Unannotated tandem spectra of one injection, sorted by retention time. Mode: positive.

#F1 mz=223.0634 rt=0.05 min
89.061 8
95.087 8
99.046 5
105.035 18
105.071 6
121.066 5
137.062 5
149.025 41
153.058 5
165.093 6
177.057 12
207.036 5
209.011 6
223.067 100

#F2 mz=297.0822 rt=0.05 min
91.058 20
95.087 3
118.917 3
127.048 3
225.046 11
266.999 27
268.003 5
281.056 28
282.054 5
283.030 100
284.031 30
285.033 12

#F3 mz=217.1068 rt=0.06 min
83.050 24
87.045 6
89.061 16
101.061 9
111.044 65
129.056 19
129.071 6
130.034 5
147.082 5
155.070 100
156.075 8
173.081 100
174.086 18
217.107 92

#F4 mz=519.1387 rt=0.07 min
91.059 28
149.047 20
167.056 47
225.045 6
239.097 6
281.053 11
283.034 6
299.062 100
300.068 25
301.060 12
344.982 22
345.982 5
359.032 7
415.043 5

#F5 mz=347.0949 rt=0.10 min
78.085 4
170.062 4
227.025 8
229.001 45
230.004 7
247.014 7
271.028 32
272.031 7
287.058 100
288.059 28
289.068 5

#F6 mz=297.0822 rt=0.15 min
91.058 25
92.058 3
122.942 2
225.046 15
265.024 3
266.999 38
268.004 8
281.056 31
282.057 7
283.030 100
284.031 35
285.034 11

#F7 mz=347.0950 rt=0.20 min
119.921 4
123.852 4
227.025 8
229.001 52
230.004 8
244.825 4
247.014 9
271.027 42
272.033 6
275.205 4
287.058 100
288.060 29
289.061 4

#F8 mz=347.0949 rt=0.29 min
108.007 4
114.955 4
227.024 5
229.005 62
230.005 5
236.981 4
247.016 18
271.027 50
272.029 14
287.058 100
288.059 36
289.061 6

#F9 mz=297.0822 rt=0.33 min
82.032 1
91.058 20
225.043 12
226.046 2
229.003 2
265.023 2
266.998 26
268.003 7
281.055 23
282.056 9
283.002 5
283.030 100
284.031 29
285.033 9

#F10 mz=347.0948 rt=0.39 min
91.926 5
227.025 7
229.001 38
247.015 9
271.027 38
272.031 7
287.058 100
288.065 29

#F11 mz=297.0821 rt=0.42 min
91.058 21
97.102 1
99.045 2
225.046 8
232.150 1
265.023 3
266.999 28
268.002 7
281.055 22
282.056 10
283.002 4
283.030 100
284.031 32
285.034 9

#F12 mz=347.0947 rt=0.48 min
135.879 4
224.842 3
227.025 7
229.001 38
230.003 7
247.016 14
271.026 38
272.031 6
287.058 100
288.059 37
289.060 8

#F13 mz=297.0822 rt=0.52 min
91.058 21
131.976 12
133.010 10
200.920 12
225.046 12
281.056 44
283.030 100
284.034 16
288.851 13

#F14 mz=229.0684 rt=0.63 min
84.960 75
90.093 17
102.971 6
130.123 36
158.120 13
164.918 6
174.900 24
190.936 4
192.911 75
200.922 14
210.921 47
218.932 6
220.909 17
229.068 100

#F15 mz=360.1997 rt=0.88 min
81.071 7
84.082 6
102.092 100
103.096 2
123.118 21
128.109 6
184.172 2
203.058 11
220.085 11
232.932 2
260.113 46
261.119 6
356.867 2
360.201 73

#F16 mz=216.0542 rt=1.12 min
83.051 5
84.960 35
102.972 5
111.046 17
155.072 28
157.028 5
159.067 5
173.081 28
188.062 15
192.950 7
193.950 12
194.944 100
212.957 5
216.054 60

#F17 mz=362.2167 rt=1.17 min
81.071 3
84.082 4
85.114 3
102.092 100
103.096 3
123.119 20
149.026 13
232.931 5
281.321 3
362.217 64

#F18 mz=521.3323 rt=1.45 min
93.042 3
102.093 60
117.121 3
154.870 3
180.935 4
204.981 4
217.271 4
302.200 8
357.094 4
485.359 100
486.361 31

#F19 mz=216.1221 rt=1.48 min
76.077 9
86.061 30
99.045 15
111.046 18
115.040 9
155.070 34
157.028 12
159.065 22
173.081 30
176.936 9
193.950 15
194.944 100
212.958 11
216.123 24

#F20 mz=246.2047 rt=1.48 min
84.961 3
88.077 8
97.067 2
106.087 100
123.118 5
124.089 90
151.076 2
218.909 3
224.929 4
228.917 3
237.911 6

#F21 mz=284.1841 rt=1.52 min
84.082 2
86.061 6
89.061 12
99.045 1
102.093 5
133.088 6
145.049 19
146.054 1
162.078 6
168.138 10
202.107 100
203.114 13
239.152 6
284.186 13

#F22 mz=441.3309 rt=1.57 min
81.071 5
84.078 1
84.082 7
102.092 100
103.096 2
123.118 8
128.109 3
140.143 13
141.147 1
184.172 5
258.172 3
267.996 1
330.982 1
441.332 74

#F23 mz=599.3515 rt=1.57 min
84.984 2
102.092 73
103.096 2
123.118 3
128.108 2
184.171 3
212.172 1
302.196 18
303.204 3
424.313 2
485.358 100
486.362 33
487.366 3

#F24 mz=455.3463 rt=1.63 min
102.092 78
103.096 3
107.054 3
123.118 4
154.161 5
173.195 3
184.172 3
210.939 3
272.189 12
298.976 4
455.348 100

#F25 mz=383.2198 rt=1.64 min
81.071 3
94.095 2
123.117 21
126.057 16
143.083 9
183.113 100
184.119 13
209.131 2
383.218 43

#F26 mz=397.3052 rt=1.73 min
81.071 2
84.082 4
101.061 2
123.118 7
129.057 2
140.145 45
141.148 3
258.174 12
397.306 100

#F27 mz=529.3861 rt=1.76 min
81.072 4
84.082 8
102.092 67
123.118 12
128.109 4
146.118 62
147.123 4
172.135 3
184.172 13
219.968 3
346.226 4
429.306 3
473.175 3
529.384 100

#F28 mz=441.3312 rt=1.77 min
84.082 4
102.092 100
103.096 5
123.119 10
128.108 3
140.145 10
258.173 4
441.333 78

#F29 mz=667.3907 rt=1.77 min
81.071 2
102.092 60
103.096 2
123.119 16
211.793 2
250.967 2
302.965 2
313.239 3
316.178 6
316.212 100
317.215 21
359.031 3

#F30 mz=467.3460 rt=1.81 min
84.082 9
86.098 5
102.092 100
103.096 4
123.118 8
128.109 7
166.161 10
168.138 15
184.172 9
202.107 27
324.222 5
385.269 92
386.272 21
467.348 39

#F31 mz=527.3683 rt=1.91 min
84.082 6
87.045 8
102.092 100
103.096 3
123.118 11
128.109 5
144.104 35
145.107 2
146.119 4
170.119 4
184.172 5
226.183 3
302.201 6
527.369 54

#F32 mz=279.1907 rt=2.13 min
84.961 7
97.066 15
102.092 5
115.077 5
123.082 7
123.118 5
149.025 100
150.029 6
200.920 8
202.110 6
228.916 11
246.926 4
256.913 18
274.921 5

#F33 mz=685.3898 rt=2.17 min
81.071 4
84.082 13
102.092 3
123.119 24
145.052 19
166.161 8
202.107 100
203.114 9
284.191 30
285.190 3
402.218 5
485.294 14
522.516 2
685.390 61

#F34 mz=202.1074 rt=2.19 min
81.071 8
84.082 30
84.961 10
97.066 8
99.046 21
101.025 8
102.092 43
112.114 31
123.118 18
129.140 57
132.971 8
139.984 35
145.050 100
202.111 82

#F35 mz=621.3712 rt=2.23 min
84.082 80
85.086 5
102.093 14
110.097 7
123.119 25
166.162 53
167.165 6
184.173 5
298.170 5
298.201 93
299.210 18
467.348 43
468.350 15
621.372 100

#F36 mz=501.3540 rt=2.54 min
100.077 7
102.093 13
118.088 4
123.118 4
142.124 30
158.120 5
170.155 4
184.172 5
200.167 14
279.237 4
289.100 4
401.271 22
485.052 4
501.354 100

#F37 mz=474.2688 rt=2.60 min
84.082 10
101.025 12
102.093 17
123.118 32
173.081 21
189.078 12
202.109 7
230.139 100
231.143 19
246.134 60
247.139 6
256.157 5
375.183 15
474.269 60

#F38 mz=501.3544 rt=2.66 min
81.071 2
84.082 5
100.077 1
102.092 100
103.096 5
123.119 13
128.109 4
145.051 1
156.140 4
184.171 1
200.168 16
201.170 2
501.354 72

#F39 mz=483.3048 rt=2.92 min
81.071 5
84.035 2
84.082 4
102.092 100
103.096 4
122.098 3
123.119 25
128.109 4
140.008 2
182.120 4
184.172 9
213.173 3
302.202 10
340.258 2

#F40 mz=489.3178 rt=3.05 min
81.071 4
83.051 1
84.082 5
102.092 100
103.096 7
123.119 15
124.122 1
128.109 4
184.172 5
200.168 1
302.197 1
338.733 1
442.323 2
489.317 45

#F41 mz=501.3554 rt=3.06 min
81.071 3
102.092 30
103.096 1
123.119 4
128.108 1
144.102 70
145.106 6
200.164 100
201.168 15
501.354 19

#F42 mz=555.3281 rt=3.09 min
81.071 6
84.082 15
99.045 5
102.093 11
115.040 4
123.117 23
140.107 100
141.112 6
159.065 20
216.123 90
217.129 8
298.205 13
341.206 26
555.326 46

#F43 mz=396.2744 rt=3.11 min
85.066 2
102.093 3
123.118 4
153.092 3
165.891 2
239.130 2
240.194 2
256.155 25
257.160 3
296.155 5
296.185 83
297.189 14
298.196 2
396.274 100

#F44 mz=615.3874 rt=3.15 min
84.082 8
102.093 8
115.040 14
123.117 30
124.113 8
156.140 7
159.066 12
170.156 9
200.167 18
216.126 100
217.130 16
314.202 7
401.265 29
615.386 77

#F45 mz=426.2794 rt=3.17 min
81.071 4
84.082 8
97.066 4
99.045 4
102.092 100
103.096 4
123.118 20
184.137 4
189.014 3
202.110 8
426.285 32

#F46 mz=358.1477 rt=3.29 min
83.050 2
102.093 3
123.082 2
123.119 7
155.033 11
211.061 15
226.083 2
255.084 54
256.091 7
311.112 5
311.146 100
312.150 18
313.130 7
358.147 34

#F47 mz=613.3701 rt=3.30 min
81.071 23
84.082 6
91.923 5
102.092 100
115.040 6
123.119 25
184.172 5
202.111 17
213.115 6
216.125 6
260.115 7
312.181 65
313.188 5
613.368 51

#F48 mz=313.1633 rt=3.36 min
81.071 5
95.087 5
105.035 15
123.042 27
123.082 11
123.119 15
137.059 11
149.060 100
167.070 6
197.078 24
239.130 17
248.904 15
266.916 12
313.167 27

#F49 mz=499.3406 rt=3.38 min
81.071 10
84.082 9
102.093 100
103.096 7
123.119 19
124.121 5
128.109 7
184.172 6
202.111 6
216.126 3
266.240 2
298.171 2
359.222 5
499.338 60

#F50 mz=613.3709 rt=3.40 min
81.071 3
84.082 5
102.092 100
103.096 4
123.118 14
138.129 3
180.140 4
202.110 3
260.174 3
312.180 30
313.185 3
481.332 4
542.717 3
613.369 42

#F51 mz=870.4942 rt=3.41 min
76.042 5
81.071 10
84.035 5
84.082 38
115.040 5
123.119 30
125.098 13
159.067 24
202.110 37
216.123 100
373.203 25
374.204 6
455.281 13
486.127 7

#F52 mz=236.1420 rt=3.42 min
96.023 5
99.082 2
107.087 2
123.082 3
123.118 9
136.052 62
138.051 13
142.123 100
143.128 8
159.118 2
177.130 2
179.109 6
213.926 7
236.142 74

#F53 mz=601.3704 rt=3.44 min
81.071 2
84.082 8
102.092 100
103.096 5
123.119 14
124.114 2
128.108 3
145.051 3
184.171 3
200.166 3
202.109 1
216.125 2
218.104 2
601.369 52

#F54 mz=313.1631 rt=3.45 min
81.071 6
95.087 5
102.093 9
105.035 17
123.043 12
123.119 14
136.112 68
137.059 10
149.060 100
197.081 18
202.110 12
254.143 17
266.913 9
313.161 19

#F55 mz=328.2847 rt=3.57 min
81.071 7
85.066 7
89.061 3
102.093 22
123.044 3
123.117 17
124.088 3
124.113 3
171.138 38
188.167 15
207.127 9
228.196 52
229.203 9
328.285 100

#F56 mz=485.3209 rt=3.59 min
81.071 3
84.082 4
102.092 100
103.096 7
123.118 12
128.108 4
138.129 14
184.135 3
184.172 7
302.199 3
326.174 2
409.313 3
458.342 2
472.863 3

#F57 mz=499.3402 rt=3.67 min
81.071 2
84.082 3
98.910 2
102.092 100
103.096 2
123.043 2
123.119 16
128.108 3
184.172 2
291.194 2
295.704 2
499.340 25

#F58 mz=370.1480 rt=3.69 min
123.043 8
123.119 10
124.087 14
135.043 7
151.075 4
155.031 64
191.104 74
192.110 5
193.086 9
238.083 6
238.105 100
239.112 12
323.146 36
324.155 4

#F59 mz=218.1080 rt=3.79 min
87.046 4
101.061 3
111.045 2
155.072 3
156.075 3
172.955 7
177.092 3
184.940 2
190.966 2
194.946 4
203.085 25
203.144 2
204.090 4
218.109 100

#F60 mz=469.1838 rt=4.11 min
81.071 3
84.082 2
100.077 4
102.087 3
102.093 17
123.119 11
130.036 3
133.065 20
179.210 3
184.172 6
319.122 14
451.182 12
452.185 4
469.183 100

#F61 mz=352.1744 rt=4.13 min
81.071 6
102.093 24
115.040 7
123.117 30
148.089 7
155.033 17
183.027 26
202.110 8
212.053 100
213.058 7
230.140 56
234.181 5
235.132 5
305.141 21

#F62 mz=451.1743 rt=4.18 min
97.066 3
99.045 2
115.076 3
138.091 2
145.124 2
291.163 2
440.895 3
451.173 100

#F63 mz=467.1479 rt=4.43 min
122.098 4
123.118 6
133.067 8
319.119 6
464.716 4
467.147 100

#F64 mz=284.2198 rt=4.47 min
89.061 49
95.087 35
117.070 100
133.066 67
133.087 22
143.087 66
157.103 36
171.118 19
185.135 15
197.134 20
225.047 13
239.152 43
240.235 38
245.081 20

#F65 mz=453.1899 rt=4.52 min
81.071 5
123.118 25
148.023 3
168.140 4
175.981 3
376.230 4
413.273 11
453.188 100

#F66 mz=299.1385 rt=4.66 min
83.087 2
95.087 3
97.102 2
105.071 4
106.075 3
107.087 4
109.103 3
111.046 4
123.082 4
123.118 3
129.056 2
133.065 98
134.068 100
135.071 16

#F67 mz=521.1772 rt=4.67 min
83.050 5
95.087 4
119.087 14
123.082 4
123.118 7
133.066 5
135.082 6
257.114 4
366.119 4
438.809 4
443.215 15
444.211 5
453.188 100
454.192 32

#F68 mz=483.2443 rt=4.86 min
102.092 7
119.087 100
120.090 8
123.118 10
133.066 9
135.083 27
138.093 40
152.108 6
157.124 5
185.155 9
215.042 9
318.959 6
340.418 6
349.120 7

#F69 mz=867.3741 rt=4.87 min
437.135 1
437.193 32
438.197 9
439.208 1
453.167 100
454.170 26
455.168 7

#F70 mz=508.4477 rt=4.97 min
100.077 6
114.093 9
154.025 5
170.156 18
197.202 30
198.188 17
200.165 32
293.263 15
310.291 6
340.176 9
462.289 6
490.436 35
491.447 9
508.447 100

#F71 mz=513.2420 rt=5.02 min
101.071 49
119.087 16
123.118 13
141.018 10
241.068 46
297.131 100
298.139 13
344.130 16
363.178 18
419.240 62
420.243 19
466.242 73
467.244 24
513.242 80

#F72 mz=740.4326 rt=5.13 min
81.071 24
84.046 6
123.117 52
124.122 4
145.051 5
202.110 60
203.113 6
324.216 34
325.224 5
371.174 5
371.217 100
372.220 27
437.198 4
740.432 42

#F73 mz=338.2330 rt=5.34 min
81.071 5
83.087 4
95.087 6
107.087 3
109.103 6
123.118 6
135.118 4
149.135 5
191.109 4
237.112 11
293.175 100
294.178 29
296.151 3
303.233 7

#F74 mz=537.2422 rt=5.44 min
123.118 12
136.054 15
199.021 100
200.027 9
299.067 14
321.130 97
322.133 19
345.244 20
368.131 70
369.143 13
443.241 18
490.241 35
491.253 14
537.242 69

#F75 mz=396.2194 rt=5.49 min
89.060 8
109.103 6
119.087 9
121.067 7
271.159 7
309.151 9
327.168 7
335.166 29
336.176 7
337.182 100
338.186 25
353.183 7
355.193 82
356.195 23

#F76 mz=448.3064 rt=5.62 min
145.065 32
201.127 100
202.131 18
203.145 5
257.190 16
273.148 19
283.133 9
301.143 21
319.154 62
320.158 14
329.210 11
357.206 6
375.217 65
376.220 22

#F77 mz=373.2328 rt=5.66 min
81.069 2
83.085 1
90.976 56
95.085 2
97.101 1
109.100 2
123.116 1
201.126 1
265.254 1
327.227 100
328.230 28
329.237 3
373.233 20

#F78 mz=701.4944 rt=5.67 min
89.060 2
90.977 47
327.227 100
328.230 20
329.234 2
351.250 3
373.232 100
374.236 24
375.238 3

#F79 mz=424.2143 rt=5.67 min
89.061 5
95.087 4
109.101 6
149.023 6
333.157 4
335.166 33
336.176 8
337.144 4
337.182 100
338.186 28
339.185 5
353.176 6
355.193 91
356.196 25

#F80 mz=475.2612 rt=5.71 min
271.053 7
289.062 89
290.066 15
307.072 21
313.273 5
345.125 68
346.129 14
363.135 51
364.138 11
401.188 43
402.190 13
419.198 100
420.201 34
475.261 17

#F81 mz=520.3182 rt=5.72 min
85.077 9
89.061 10
289.062 45
307.072 16
345.125 44
346.134 12
363.135 32
364.145 14
401.188 29
402.199 11
419.198 100
420.202 32
475.260 57
476.265 20

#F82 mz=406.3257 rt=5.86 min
83.086 1
85.076 1
89.060 3
95.086 2
109.101 1
133.086 2
151.097 1
283.263 100
284.266 24
285.270 2
360.323 45
361.327 14
362.331 2
406.329 60

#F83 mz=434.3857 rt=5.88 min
85.103 28
89.060 100
95.087 11
133.088 37
149.025 49
177.114 11
195.126 82
283.268 32
284.269 11
327.165 11
329.178 71
347.188 39
349.193 19
391.343 45

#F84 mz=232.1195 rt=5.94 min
83.061 43
107.061 14
110.073 7
122.073 6
124.089 8
148.089 27
149.083 5
150.066 100
150.104 6
151.072 8
151.100 7
175.100 7
188.096 7
190.111 8

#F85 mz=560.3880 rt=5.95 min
85.077 15
171.139 5
197.038 5
291.078 33
292.084 5
347.141 61
348.143 22
403.204 100
404.207 31
459.266 47
460.268 20
461.357 4
515.329 55
516.332 26

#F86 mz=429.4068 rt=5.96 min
81.071 9
83.087 11
85.077 5
95.087 10
97.102 11
109.103 6
111.118 11
123.118 5
133.066 10
160.951 21
303.309 12
321.314 18
338.342 100
339.346 30

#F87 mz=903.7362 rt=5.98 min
81.071 13
89.060 30
95.016 38
95.087 16
97.102 6
109.102 8
133.087 7
135.118 4
147.048 34
177.114 5
191.075 5
621.495 5
623.515 6
903.741 100

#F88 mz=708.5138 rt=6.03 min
89.061 5
327.084 10
383.140 29
384.152 6
439.203 59
440.207 17
495.266 100
496.269 37
551.329 45
552.334 18
607.391 41
608.397 22
663.454 36
664.454 18

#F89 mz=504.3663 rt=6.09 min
235.056 20
291.083 34
291.119 50
292.085 7
347.144 39
347.183 86
348.147 11
348.187 21
403.210 100
403.259 33
404.214 31
404.257 6
459.275 43
460.278 18

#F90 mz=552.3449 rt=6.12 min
121.102 5
135.119 17
137.098 13
165.092 19
193.159 100
194.165 17
221.154 41
285.013 5
332.202 5
339.103 6
348.148 5
355.072 10
404.211 12
460.275 7

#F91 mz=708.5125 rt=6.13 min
327.078 9
383.140 25
384.145 6
439.203 53
440.206 18
495.265 100
496.269 32
551.328 46
552.332 21
607.391 48
608.395 27
663.454 44
664.458 28
665.473 4

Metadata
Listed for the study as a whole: Homo sapiens, environmental samples
Mass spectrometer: Orbitrap (Q-Exactive)
Study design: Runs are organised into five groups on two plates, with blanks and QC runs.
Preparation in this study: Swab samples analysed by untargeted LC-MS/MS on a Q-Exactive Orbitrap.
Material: swab
